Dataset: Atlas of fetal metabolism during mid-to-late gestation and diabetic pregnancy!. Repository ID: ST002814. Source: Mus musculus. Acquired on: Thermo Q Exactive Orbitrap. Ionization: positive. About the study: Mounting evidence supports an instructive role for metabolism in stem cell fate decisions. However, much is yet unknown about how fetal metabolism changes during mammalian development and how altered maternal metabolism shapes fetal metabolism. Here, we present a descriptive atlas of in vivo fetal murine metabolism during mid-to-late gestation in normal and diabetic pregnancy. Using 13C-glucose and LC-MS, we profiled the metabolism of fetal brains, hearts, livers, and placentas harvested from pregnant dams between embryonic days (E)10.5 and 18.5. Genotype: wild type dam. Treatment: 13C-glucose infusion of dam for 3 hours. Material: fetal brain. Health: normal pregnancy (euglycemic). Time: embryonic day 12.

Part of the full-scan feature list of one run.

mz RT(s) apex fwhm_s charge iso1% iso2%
532.3538 82 5.5e5 15 - - -
504.3223 85 3.0e7 15 1 31 5
904.5879 85 3.3e6 12 1 56 23
836.5413 85 2.2e6 15 1 51 -
902.5740 85 1.9e6 17 1 55 -
812.5415 85 1.4e6 15 1 51 -
487.2954 85 9.6e5 17 1 30 -
788.5425 85 9.5e5 20 1 49 43
376.3410 85 9.5e5 20 1 23 -
762.5273 85 9.2e5 17 1 41 93
876.5564 85 6.9e5 15 1 48 -
840.5716 85 6.6e5 17 1 41 -
814.5551 85 6.0e5 17 1 43 -
790.5598 85 4.9e5 20 - - -
801.5490 85 4.8e5 20 - - -
808.5121 85 4.6e5 12 - - -
672.3402 85 4.5e5 15 - - -
760.5118 85 3.8e5 23 - - -
359.3143 85 3.4e5 35 - - -
786.5259 85 3.4e5 29 - - -
72.8142 85 3.2e5 14 - - -
810.5246 85 3.0e5 23 - - -
834.5268 85 2.8e5 12 - - -
734.4969 85 2.7e5 12 - - -
654.3299 88 1.7e7 17 1 35 8
782.5668 88 1.1e7 23 1 47 -
808.5824 88 5.5e6 20 1 51 -
810.5976 88 4.3e6 23 1 53 26
806.5671 88 4.1e6 20 1 55 -
638.3351 88 2.5e6 17 1 35 8
780.5525 88 2.2e6 20 1 52 -
834.5978 88 1.7e6 20 1 58 -
832.5825 88 1.6e6 23 1 55 -
836.6121 88 1.3e6 20 1 48 -
766.5326 88 1.2e6 23 1 61 -
637.3018 88 1.1e6 15 1 29 -
830.5677 88 1.0e6 20 1 53 -
72.7028 88 9.6e5 15 - - -
680.4789 88 7.5e5 17 1 43 -
750.5388 88 7.3e5 29 1 60 -
